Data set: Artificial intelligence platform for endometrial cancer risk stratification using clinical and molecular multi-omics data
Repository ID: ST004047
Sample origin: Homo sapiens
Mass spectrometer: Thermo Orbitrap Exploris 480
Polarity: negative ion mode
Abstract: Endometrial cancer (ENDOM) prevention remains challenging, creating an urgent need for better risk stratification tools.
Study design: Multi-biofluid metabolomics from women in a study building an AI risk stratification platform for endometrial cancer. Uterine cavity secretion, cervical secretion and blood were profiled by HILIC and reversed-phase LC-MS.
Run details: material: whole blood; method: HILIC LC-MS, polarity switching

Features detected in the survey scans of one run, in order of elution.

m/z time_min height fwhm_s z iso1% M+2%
1001.655 3.65 9.2e5 8 - - -
245.139 3.65 8.5e5 9 - - -
583.337 3.65 7.5e5 9 - - -
1003.670 3.65 6.8e5 3 - - -
269.151 3.66 6.0e6 7 1 13 -
280.236 3.66 4.4e6 17 1 16 -
1101.709 3.66 1.9e6 3 1 58 -
527.297 3.66 1.5e6 14 - - -
833.518 3.66 1.4e6 4 - - -
1077.712 3.67 2.5e6 6 - - -
1099.693 3.67 1.7e6 4 - - -
1097.678 3.67 1.2e6 5 1 63 -
492.309 3.67 1.2e6 6 - - -
758.424 3.67 1.2e6 4 - - -
433.236 3.67 7.3e5 6 - - -
584.356 3.68 2.1e6 5 - - -
569.365 3.68 2.0e6 7 - - -
229.156 3.68 1.9e6 9 - - -
566.346 3.68 1.5e6 9 - - -
269.249 3.68 8.8e5 11 - - -
138.587 3.68 7.6e5 3 - - -
151.113 3.68 7.4e5 9 - - -
610.371 3.68 6.6e5 4 - - -
526.293 3.69 5.2e6 15 - - -
242.080 3.69 2.0e6 16 - - -
564.330 3.69 1.7e6 5 - - -
576.330 3.69 1.7e6 7 - - -
519.273 3.69 1.4e6 5 - - -
391.225 3.69 7.7e5 4 - - -
1073.680 3.71 6.1e6 5 1 61 -
224.069 3.71 5.3e6 15 1 13 -
537.330 3.71 2.5e6 5 1 26 -
112.052 3.71 1.8e6 20 - - -
115.040 3.71 1.4e6 7 - - -
494.361 3.71 1.0e6 5 - - -
570.341 3.71 8.2e5 5 - - -
608.357 3.71 8.1e5 3 - - -
947.610 3.71 7.7e5 7 - - -
269.212 3.71 7.0e5 11 - - -
502.294 3.72 6.0e6 5 1 34 -
495.273 3.72 5.9e6 5 1 29 69
492.346 3.72 5.5e6 5 1 29 -
734.424 3.72 3.4e6 5 1 38 -
409.236 3.72 2.3e6 6 - - -
1019.609 3.72 1.8e6 4 1 57 -
435.252 3.72 1.5e6 7 - - -
120.079 3.72 1.1e6 6 - - -
636.349 3.72 9.7e5 4 - - -
241.217 3.72 8.8e5 13 - - -
1047.663 3.72 6.0e5 3 - - -
167.108 3.72 5.3e5 12 - - -
975.641 3.73 2.6e6 5 1 54 -
254.221 3.73 5.9e5 7 - - -
108.020 3.73 5.8e5 6 - - -
277.217 3.73 5.3e5 11 - - -
566.382 3.74 3.8e6 6 1 38 -
995.609 3.74 2.4e6 5 1 67 -
253.217 3.74 1.7e6 16 - - -
973.623 3.74 1.5e6 6 1 58 -
529.289 3.74 9.4e5 3 - - -
218.093 3.74 9.0e5 5 - - -
125.929 3.74 5.8e5 15 - - -
180.053 3.74 4.9e5 5 - - -
466.294 3.75 6.7e6 5 1 22 -
540.367 3.75 5.8e6 5 1 29 -
971.609 3.75 2.5e6 8 1 56 -
225.063 3.75 1.3e6 5 - - -
250.951 3.75 1.3e6 3 - - -
775.679 3.75 1.2e6 6 - - -
503.322 3.75 1.1e6 9 - - -
516.286 3.75 8.9e5 4 - - -
201.113 3.75 7.9e5 5 - - -
101.061 3.75 7.8e5 28 - - -
493.390 3.75 7.1e5 10 - - -
472.292 3.75 6.4e5 5 - - -
505.353 3.75 6.3e5 13 - - -
521.421 3.75 5.4e5 11 - - -
588.260 3.75 5.3e5 3 - - -
261.074 3.75 5.2e5 4 - - -
134.047 3.75 4.6e5 23 - - -
518.285 3.75 4.6e5 4 - - -
526.315 3.76 6.1e6 5 1 30 -
255.044 3.76 1.8e6 6 - - -
516.323 3.76 1.7e6 5 - - -
498.261 3.76 1.2e6 4 - - -
364.188 3.76 1.1e6 5 - - -
391.285 3.76 7.8e5 16 - - -
525.380 3.76 6.6e5 12 - - -
518.319 3.76 5.7e5 3 - - -
559.473 3.76 5.7e5 14 - - -
161.046 3.76 5.6e5 14 - - -
536.403 3.76 5.4e5 9 - - -
549.379 3.76 5.0e5 8 - - -
419.317 3.76 4.5e5 13 - - -
329.161 3.77 3.1e6 7 1 17 -
130.087 3.77 1.7e6 5 - - -
187.109 3.77 6.2e5 4 - - -
257.151 3.77 5.1e5 5 - - -
169.062 3.77 4.6e5 13 - - -
349.167 3.78 1.9e6 6 2 46 -
502.270 3.78 1.6e6 4 1 24 35
227.202 3.78 1.1e6 17 - - -
203.050 3.78 8.2e5 12 - - -
589.447 3.78 6.1e5 12 - - -
510.235 3.78 5.8e5 5 - - -
455.339 3.78 5.7e5 9 - - -
329.233 3.78 5.5e5 8 - - -
499.291 3.79 4.7e6 7 - - -
465.249 3.79 2.8e6 11 1 29 -
474.262 3.79 1.7e6 6 1 28 -
534.237 3.79 1.6e6 5 1 26 27
699.342 3.79 1.3e6 5 1 43 -
243.018 3.79 1.2e6 5 - - -
596.305 3.79 1.1e6 3 - - -
464.314 3.79 1.0e6 9 1 34 -
533.385 3.79 7.0e5 12 - - -
196.073 3.79 6.8e5 5 - - -
555.423 3.79 6.4e5 5 - - -
511.400 3.79 5.9e5 9 - - -
816.575 3.79 5.5e5 14 - - -
558.462 3.79 5.4e5 13 - - -
464.346 3.79 5.1e5 8 - - -
742.539 3.79 5.1e5 8 - - -
609.473 3.79 4.9e5 12 1 47 -
446.335 3.79 4.8e5 13 - - -
328.162 3.79 4.8e5 10 - - -
468.377 3.79 4.6e5 11 - - -
255.135 3.80 9.1e5 6 - - -
185.118 3.80 7.9e5 5 - - -
407.280 3.80 7.4e5 15 1 28 -
509.383 3.80 6.4e5 12 - - -
482.356 3.80 6.0e5 13 - - -
435.311 3.80 5.7e5 11 - - -
203.083 3.80 4.8e5 4 - - -
450.263 3.81 8.8e5 5 - - -
497.348 3.81 7.2e5 13 1 43 -
143.108 3.81 6.6e5 7 - - -
244.083 3.81 5.4e5 16 - - -
466.362 3.81 5.0e5 9 - - -
484.284 3.83 9.8e5 7 1 27 25
156.991 3.83 5.9e5 11 - - -
454.326 3.83 5.7e5 11 - - -
116.072 3.83 4.9e5 7 - - -
345.171 3.83 4.6e5 5 - - -
552.398 3.83 4.5e5 7 - - -
206.155 3.83 4.4e5 14 - - -
438.299 3.84 1.1e6 5 1 35 -
943.638 3.84 1.1e6 8 1 53 -
313.119 3.84 9.9e5 7 - - -
166.994 3.84 7.5e5 29 - - -
365.270 3.84 6.9e5 14 - - -
281.176 3.84 6.2e5 13 - - -
519.114 3.84 5.4e5 7 - - -
221.155 3.84 4.4e5 14 - - -
488.192 3.84 4.4e5 9 - - -
506.265 3.85 2.9e6 5 1 26 22
446.291 3.85 9.0e5 8 1 29 -
522.239 3.85 7.7e5 5 1 27 41
449.363 3.85 6.9e5 14 - - -
596.498 3.85 5.5e5 13 - - -
253.135 3.85 5.1e5 5 - - -
511.303 3.85 4.7e5 5 - - -
343.249 3.85 4.6e5 9 - - -
307.191 3.86 1.4e6 18 1 20 -
158.082 3.86 1.3e6 7 - - -
236.105 3.86 5.5e5 17 - - -
216.981 3.87 1.3e6 7 - - -
275.104 3.88 2.1e6 6 1 16 -
598.373 3.88 9.7e5 9 1 33 -
230.997 3.88 9.0e5 7 - - -
524.335 3.88 8.6e5 9 1 34 -
204.030 3.88 6.3e5 7 - - -
141.017 3.89 3.8e6 14 1 5 -
298.070 3.89 1.4e6 15 - - -
252.088 3.89 5.8e5 7 - - -
88.040 3.90 9.3e5 7 - - -
188.056 3.90 7.8e5 14 - - -
597.235 3.90 5.2e5 8 1 39 -
300.067 3.90 4.9e5 16 - - -
92.928 3.91 1.4e6 16 - - -
94.925 3.91 1.0e6 15 - - -
210.088 3.91 7.9e5 7 - - -
263.202 3.91 7.8e5 8 - - -
295.191 3.91 7.2e5 8 - - -
417.119 3.91 6.5e5 5 - - -
208.029 3.91 5.1e5 5 - - -
99.045 3.91 4.9e5 11 - - -
451.306 3.91 4.7e5 8 - - -
246.992 3.91 4.4e5 5 - - -
369.265 3.93 7.6e5 7 - - -
496.304 3.94 3.0e6 8 1 28 -
570.341 3.94 2.8e6 4 1 25 -
117.056 3.94 9.2e5 8 - - -
546.297 3.94 6.3e5 7 - - -
271.228 3.95 7.7e5 9 - - -
305.176 3.95 6.1e5 10 - - -
87.045 3.95 5.6e5 6 - - -
141.092 3.95 5.2e5 6 - - -
243.135 3.96 2.7e6 6 1 12 -
451.129 3.96 8.9e5 5 1 24 37
